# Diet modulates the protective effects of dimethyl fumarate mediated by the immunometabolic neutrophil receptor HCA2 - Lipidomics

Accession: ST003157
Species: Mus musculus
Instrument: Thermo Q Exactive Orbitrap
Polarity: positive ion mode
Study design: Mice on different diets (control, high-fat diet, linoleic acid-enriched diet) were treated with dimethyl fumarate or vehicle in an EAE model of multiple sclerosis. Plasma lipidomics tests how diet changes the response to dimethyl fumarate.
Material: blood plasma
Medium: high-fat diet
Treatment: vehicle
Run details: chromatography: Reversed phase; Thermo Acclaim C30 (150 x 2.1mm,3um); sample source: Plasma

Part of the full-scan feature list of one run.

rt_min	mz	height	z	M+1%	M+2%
13.40	780.629	2.2e6	1	44	-
13.40	667.529	1.6e6	1	44	-
13.40	890.665	1.4e6	1	52	19
13.40	768.554	1.4e6	1	52	-
13.40	790.536	8.0e5	1	51	-
13.40	662.574	4.5e5	-	-	-
13.40	858.523	3.4e5	1	66	-
13.40	926.510	2.9e5	-	-	-
13.40	912.647	2.7e5	1	49	-
13.40	666.581	2.6e5	-	-	-
13.40	1256.083	1.7e5	-	-	-
13.44	641.588	7.3e5	1	53	16
13.44	1470.909	5.1e5	1	85	-
13.44	964.679	3.7e5	1	57	-
13.44	1492.889	2.7e5	1	85	-
13.44	792.591	2.4e5	1	62	-
13.44	884.576	2.0e5	-	-	-
13.48	830.649	5.8e6	1	54	16
13.48	824.652	5.0e6	1	49	13
13.48	942.697	2.2e6	1	62	20
13.48	790.658	1.3e6	1	62	16
13.48	628.604	7.6e5	1	51	16
13.48	1337.870	2.7e5	1	72	37
13.48	1359.851	2.3e5	1	63	-
13.48	986.661	1.6e5	1	60	-
13.51	808.670	1.1e6	1	53	14
13.51	874.669	8.2e5	1	57	-
13.55	548.505	4.7e5	1	38	-
13.55	553.461	4.4e5	1	47	-
13.55	569.435	2.9e5	1	39	-
13.55	629.514	1.8e5	1	42	-
13.58	850.670	1.8e6	1	60	13
13.58	872.654	9.6e5	1	47	-
13.62	765.562	5.2e5	-	-	-
13.62	766.574	5.1e5	1	40	-
13.65	814.555	3.8e5	1	46	18
13.65	881.641	2.3e5	1	51	-
13.65	908.578	1.7e5	1	60	-
13.65	815.718	1.7e5	-	-	-
13.65	864.613	1.6e5	1	49	-
13.68	904.604	3.0e6	1	56	16
13.68	565.568	2.0e6	1	43	8
13.68	587.550	1.3e6	1	42	-
13.68	852.648	8.8e5	1	50	-
13.68	972.592	8.1e5	1	52	18
13.68	810.640	7.0e5	-	-	-
13.68	665.589	4.9e5	1	53	-
13.68	1040.580	4.8e5	1	49	20
13.68	1108.568	3.7e5	1	57	24
13.68	814.571	3.1e5	1	53	22
13.68	921.595	3.0e5	1	48	19
13.68	886.594	2.4e5	1	51	-
13.68	796.587	1.9e5	1	57	-
13.72	761.656	2.3e5	1	40	-
13.72	892.545	2.1e5	-	-	-
13.72	1176.556	2.0e5	1	67	38
13.72	718.576	1.6e5	1	46	-
13.75	831.696	1.6e6	1	49	14
13.75	639.573	7.8e5	1	47	-
13.75	853.680	3.6e5	1	49	-
13.75	730.613	2.6e5	1	53	-
13.75	960.531	1.7e5	1	60	-
13.78	860.579	4.4e5	1	53	-
13.78	882.562	3.3e5	1	60	-
13.78	1025.617	2.1e5	1	68	-
13.82	846.638	2.6e6	1	53	-
13.82	805.638	4.9e5	1	34	-
13.82	868.621	4.4e5	1	69	-
13.82	855.624	4.2e5	1	57	-
13.82	756.593	3.2e5	1	62	-
13.82	764.643	3.2e5	1	49	-
13.82	782.655	2.2e5	1	61	-
13.82	602.588	1.5e5	1	40	-
13.86	1470.909	8.0e6	1	79	36
13.86	821.652	5.2e6	1	49	14
13.86	1492.890	4.5e6	1	83	38
13.86	1487.936	3.6e6	1	82	40
13.86	889.641	9.6e5	1	44	12
13.86	1514.871	9.6e5	1	88	44
13.86	768.931	8.4e5	2	84	-
13.86	1582.861	4.8e5	1	85	37
13.86	986.717	3.8e5	1	59	17
13.86	957.629	3.1e5	1	56	23
13.86	1515.372	2.6e5	1	47	-
13.86	1452.896	2.1e5	1	75	85
13.86	1572.833	1.9e5	1	63	75
13.86	1093.604	1.5e5	1	51	-
13.90	682.636	6.0e5	1	42	10
13.90	844.689	5.4e5	1	50	-
13.90	964.732	4.4e5	1	64	17
13.90	835.668	4.2e5	1	40	-
13.90	634.576	1.9e5	1	36	-
13.90	429.374	1.7e5	1	28	-
13.93	918.697	4.2e5	1	58	17
13.93	944.714	1.9e5	1	63	-
13.96	524.373	1.6e5	-	-	-
13.99	1010.724	3.1e5	1	72	39
13.99	662.574	2.7e5	-	-	-
13.99	591.573	1.9e5	1	48	-
13.99	629.514	1.7e5	1	42	-
14.02	780.593	3.4e6	1	49	11
14.02	776.619	2.3e6	1	52	12
14.02	693.545	2.2e6	1	46	13
14.02	805.682	1.5e6	1	50	14
14.02	667.529	1.0e6	1	51	12
14.02	802.578	8.0e5	1	50	-
14.02	824.558	6.2e5	1	52	-
14.02	827.663	5.7e5	-	-	-
14.02	688.590	5.5e5	1	52	15
14.02	829.684	4.9e5	1	54	-
14.02	830.608	4.3e5	1	56	-
14.02	756.628	4.0e5	1	47	-
14.02	798.601	3.7e5	1	49	-
14.02	671.563	3.7e5	1	46	12
14.02	892.545	2.6e5	1	45	-
14.02	533.458	2.4e5	1	33	-
14.02	960.533	2.3e5	1	53	-
14.02	709.519	2.0e5	1	55	-
14.02	896.653	2.0e5	1	41	-
14.02	1519.965	1.6e5	1	79	-
14.02	1502.936	1.6e5	1	74	43
14.09	874.670	7.6e5	1	63	-
14.09	656.621	5.0e5	1	48	12
14.09	768.592	4.9e5	1	57	-
14.09	638.610	1.7e5	1	31	-
14.09	667.604	1.6e5	1	50	-
14.11	825.657	3.5e6	1	26	-
14.11	818.675	3.2e5	1	59	-
14.14	773.656	8.6e6	1	48	13
14.14	719.560	2.1e5	1	55	-
14.18	864.650	2.2e6	1	55	-
14.18	795.638	2.0e6	1	45	11
14.18	506.531	8.3e5	1	33	-
14.18	863.629	4.7e5	-	-	-
14.18	886.632	3.2e5	1	55	-
14.18	786.638	2.9e5	1	47	-
14.18	809.679	2.5e5	1	50	-
14.18	931.614	2.0e5	1	45	-
14.22	804.591	3.3e6	1	52	-
14.22	824.616	1.4e6	1	50	-
14.22	848.557	5.8e5	1	57	-
14.22	825.686	4.6e5	1	71	-
14.22	916.543	2.9e5	1	57	-
14.22	1171.783	2.5e5	1	60	-
14.22	663.573	2.2e5	1	43	-
14.22	1149.801	2.0e5	1	64	-
14.22	984.530	1.9e5	1	65	-
14.22	1295.366	1.6e5	1	116	91
14.25	870.635	7.6e5	1	61	-
14.25	888.646	7.5e5	-	-	-
14.25	862.593	6.0e5	1	31	-
14.25	892.603	4.9e5	1	47	12
14.25	862.631	3.2e5	-	-	-
14.25	898.666	1.6e5	1	60	-
14.28	857.638	5.0e5	1	55	-
14.28	884.575	4.9e5	1	49	20
14.28	878.660	3.3e5	1	66	24
14.28	956.633	2.3e5	-	-	-
14.28	952.563	1.8e5	1	52	-
14.28	815.215	1.6e5	1	71	92
14.28	938.623	1.6e5	1	55	-
14.31	866.663	6.3e6	1	59	19
14.31	848.653	5.3e6	1	52	-
14.31	818.646	1.1e6	1	55	15
14.31	840.611	5.4e5	1	60	-
14.31	831.696	4.6e5	1	50	19
14.31	968.711	4.3e5	1	68	-
14.31	778.656	2.7e5	-	-	-
14.31	806.642	2.1e5	-	-	-
14.31	1020.551	1.8e5	1	37	-
14.34	666.639	6.6e5	1	48	-
14.34	828.693	6.5e5	-	-	-
14.34	874.265	4.1e5	1	65	58
14.34	1181.824	2.8e5	1	72	-
14.34	1028.768	2.7e5	-	-	-
14.34	873.267	2.6e5	-	-	-
14.34	1203.808	2.2e5	-	-	-
14.34	804.668	1.8e5	-	-	-
14.38	576.535	4.4e5	1	30	-
14.38	936.704	3.3e5	1	69	-
14.38	1177.782	2.0e5	-	-	-
14.42	569.432	8.9e6	1	38	9
14.42	1078.974	8.5e6	1	76	33
14.42	531.477	8.1e6	1	39	7
14.42	782.605	8.0e6	1	49	13
14.42	822.636	6.2e6	1	50	-
14.42	1083.929	5.4e6	1	79	30
14.42	641.587	2.7e6	1	45	13
14.42	826.570	1.4e6	1	53	-
14.42	535.472	1.0e6	1	33	-
14.42	663.453	8.6e5	1	54	13
14.42	492.441	8.1e5	1	34	-
14.42	479.409	6.9e5	1	31	-
14.42	844.619	6.4e5	1	62	-
14.42	894.557	5.7e5	1	45	-
14.42	1099.902	5.2e5	1	81	37
14.42	832.621	5.1e5	1	38	-
14.42	900.683	4.7e5	1	56	23
14.42	962.543	4.4e5	1	46	-
14.42	744.590	3.8e5	1	33	-
14.42	704.558	3.5e5	1	29	-
14.42	712.487	3.0e5	1	32	-
14.42	401.341	3.0e5	-	-	-
14.42	788.670	2.5e5	-	-	-
14.42	359.330	2.5e5	-	-	-
14.42	690.508	2.1e5	1	63	-
14.42	1030.533	2.0e5	-	-	-
14.42	912.606	1.9e5	-	-	-
14.42	680.481	1.7e5	-	-	-
14.46	591.495	1.2e6	1	42	-
14.46	962.721	5.8e5	-	-	-
14.46	685.550	5.1e5	-	-	-
14.46	756.590	3.6e5	1	56	-
14.46	1025.615	3.0e5	1	63	-
14.46	771.654	1.8e5	-	-	-
14.46	590.526	1.6e5	-	-	-
14.52	986.721	7.6e6	1	63	21
14.52	748.621	4.8e6	1	43	13
14.52	821.650	3.2e6	-	-	-
14.52	640.624	1.5e6	1	37	9
14.52	889.639	8.8e5	1	53	-
14.52	1484.920	8.4e5	1	82	-
14.52	1008.703	8.0e5	1	69	26
14.52	793.634	4.7e5	-	-	-
14.52	752.640	4.6e5	-	-	-
14.52	1030.685	4.2e5	1	57	-
14.52	1507.904	4.1e5	-	-	-
14.52	957.628	4.0e5	1	39	-
14.52	1502.950	3.6e5	-	-	-
14.52	622.612	3.6e5	1	38	-
14.52	1098.671	2.5e5	1	62	-
14.52	1093.601	1.7e5	1	82	-
14.57	577.519	3.0e6	1	35	9
14.57	612.556	1.8e6	1	38	-
14.57	730.575	1.7e6	1	45	-
14.57	1147.982	8.8e5	1	80	42
14.57	627.534	3.8e5	1	42	-
14.57	752.557	3.7e5	1	54	-
14.57	774.541	2.6e5	1	48	-
14.57	313.273	2.0e5	-	-	-
14.57	693.543	2.0e5	-	-	-
14.61	806.606	7.0e6	1	52	-
14.61	828.587	1.4e6	1	56	16
14.61	850.572	9.8e5	1	56	-
14.61	665.587	9.2e5	1	45	-
14.61	662.572	9.0e5	1	45	11
14.61	617.585	6.2e5	1	49	-
14.61	854.661	4.7e5	-	-	-
14.61	918.558	4.1e5	1	50	-
14.61	633.486	3.1e5	1	47	-
14.61	1004.766	3.0e5	1	66	-
14.61	994.718	2.5e5	1	71	-
14.61	838.592	2.4e5	1	60	-
14.61	564.498	2.1e5	-	-	-
14.61	685.499	2.1e5	-	-	-
14.61	1213.038	1.8e5	1	45	-
14.61	1054.535	1.8e5	-	-	-
14.61	817.614	1.6e5	-	-	-
14.64	603.535	6.0e6	1	43	9
14.64	638.572	5.0e6	1	47	13
14.64	667.527	3.1e6	1	49	11
14.64	339.289	9.3e5	1	25	-
14.64	719.559	9.2e5	1	46	-
14.64	1238.051	8.8e5	1	85	-
14.64	1173.998	8.4e5	1	72	-
14.64	972.735	4.0e5	1	57	-
14.64	986.547	2.9e5	-	-	-
14.64	621.546	2.2e5	-	-	-
14.64	697.577	1.6e5	-	-	-
14.64	860.575	1.6e5	-	-	-
14.68	850.667	8.4e6	1	55	-
14.68	774.636	7.7e6	1	49	12
14.68	659.501	1.4e6	1	41	-
14.68	711.515	3.1e5	-	-	-
14.68	864.607	2.0e5	1	69	-
14.68	683.502	1.9e5	-	-	-
14.72	802.573	2.3e6	1	50	-
14.72	872.650	1.6e6	1	56	-
14.72	796.618	1.5e6	1	47	-
14.72	824.554	1.4e6	1	48	-
14.72	794.642	1.2e6	-	-	-
14.72	770.603	5.3e5	-	-	-
14.72	703.548	1.9e5	-	-	-
14.77	1456.202	3.0e6	1	106	44
14.77	1107.616	9.3e5	-	-	-
14.77	706.573	5.6e5	-	-	-
14.77	1175.604	5.1e5	-	-	-
14.77	820.618	3.8e5	-	-	-
14.77	1041.634	2.9e5	-	-	-
14.82	1626.359	9.7e6	1	102	55
14.82	846.632	6.7e6	1	52	-
14.82	1242.003	5.0e6	2	145	-
14.82	851.637	3.2e6	1	54	20
14.82	1716.329	2.7e6	1	110	61
14.82	971.640	2.6e6	1	64	18
14.82	836.165	2.3e6	-	-	-
14.82	828.643	2.2e6	1	69	19
14.82	798.637	2.1e6	1	30	-
14.82	1275.998	2.0e6	2	174	-
14.82	776.591	1.9e6	1	31	-
14.82	1593.266	1.9e6	1	103	68
14.82	1660.311	1.6e6	1	66	42
14.82	1310.995	1.6e6	-	-	-
14.82	1637.328	1.4e6	1	78	52
14.82	1648.848	1.4e6	-	-	-
14.82	1615.247	1.2e6	1	135	66
14.82	1637.227	1.1e6	1	95	60
14.82	917.668	9.3e5	1	74	-
14.82	920.643	8.8e5	1	57	-
14.82	1344.486	8.5e5	-	-	-
14.82	1284.991	7.6e5	-	-	-
14.82	1635.319	7.5e5	1	78	-
14.82	2297.586	7.0e5	-	-	-
14.82	795.675	7.0e5	-	-	-
14.82	1271.493	6.9e5	1	55	-
14.82	1785.320	5.8e5	-	-	-
14.82	796.676	5.7e5	-	-	-
14.82	850.629	5.4e5	-	-	-
14.82	1285.496	5.2e5	-	-	-
14.82	815.769	5.2e5	-	-	-
14.82	961.609	5.0e5	1	69	-
14.82	718.610	4.8e5	1	65	-
14.82	914.619	4.7e5	1	66	-
14.82	832.619	4.6e5	-	-	-
14.82	985.657	3.6e5	-	-	-
14.82	1121.631	3.0e5	-	-	-
14.82	795.609	2.0e5	-	-	-
14.86	962.719	5.7e6	1	68	23
14.86	1578.122	2.3e6	2	99	-
14.86	1776.399	2.0e6	-	-	-
14.86	1797.378	1.6e6	1	97	-
14.86	1182.273	1.1e6	2	162	-
14.86	835.582	1.0e6	1	47	-
14.86	835.599	9.7e5	-	-	-
14.86	1588.611	9.3e5	2	173	-
14.86	1995.951	8.9e5	-	-	-
14.86	984.700	7.8e5	-	-	-
14.86	1171.785	7.7e5	2	75	-
14.86	872.731	6.7e5	1	37	-
14.86	870.160	6.4e5	-	-	-
14.86	1466.907	6.0e5	1	135	97
14.86	897.634	4.1e5	-	-	-
14.86	1712.337	3.8e5	-	-	-
14.86	1378.981	3.0e5	-	-	-
14.92	732.589	2.1e6	1	40	-
14.92	744.625	2.1e6	1	43	12
14.92	898.666	1.7e6	1	65	-
14.92	1039.628	1.5e6	1	58	-
14.92	591.570	1.0e6	-	-	-
14.92	893.623	9.3e5	-	-	-
14.92	1528.877	7.9e5	1	124	-
14.92	775.935	7.9e5	2	114	-
14.92	1482.215	7.1e5	-	-	-
14.92	766.607	4.7e5	1	41	-
14.92	1596.870	4.4e5	-	-	-
14.92	1053.641	4.0e5	-	-	-
14.92	970.723	3.6e5	1	74	-
14.92	1029.597	3.4e5	-	-	-
14.92	1631.325	3.2e5	-	-	-
14.92	988.631	3.0e5	-	-	-
14.92	1305.470	2.9e5	-	-	-
14.92	1056.617	1.9e5	-	-	-
14.97	585.429	5.5e6	1	44	-
14.97	639.437	5.3e6	1	44	-
14.97	431.388	4.4e6	1	32	-
14.97	429.372	2.3e6	1	33	-
14.97	808.622	1.9e6	-	-	-
14.97	669.542	1.3e6	1	52	-
14.97	667.602	7.5e5	-	-	-
14.97	1625.291	7.3e5	1	114	-
14.97	629.550	6.0e5	-	-	-
14.97	780.553	5.6e5	1	44	-
14.97	1108.617	5.4e5	1	42	-
14.97	890.662	5.3e5	-	-	-
14.97	664.587	5.3e5	-	-	-
14.97	1604.308	3.1e5	-	-	-
15.01	838.629	3.3e6	1	53	-
15.01	994.724	1.7e6	1	79	-
15.01	880.601	1.5e6	1	53	17
15.01	1263.492	5.9e5	-	-	-
15.01	823.158	5.7e5	-	-	-
15.01	616.564	5.4e5	-	-	-
15.01	1281.839	4.2e5	1	66	-
15.06	812.613	8.7e6	1	54	-
15.06	1596.313	4.5e6	1	103	54
15.06	1622.329	3.4e6	1	104	58
15.06	756.591	3.2e6	1	46	12
15.06	643.527	2.8e6	-	-	-
15.06	842.662	2.3e6	1	56	-
15.06	1574.331	1.5e6	1	90	47
15.06	1430.187	1.4e6	1	98	-
15.06	819.694	1.2e6	1	48	-
15.06	894.628	8.3e5	1	69	-
15.06	891.658	8.3e5	-	-	-
15.06	1600.348	7.6e5	1	121	69
15.06	906.616	7.1e5	1	45	31
15.06	770.641	6.0e5	1	59	-
15.06	1609.302	6.0e5	1	54	-
15.06	769.657	5.9e5	-	-	-
15.06	778.573	5.6e5	1	44	-
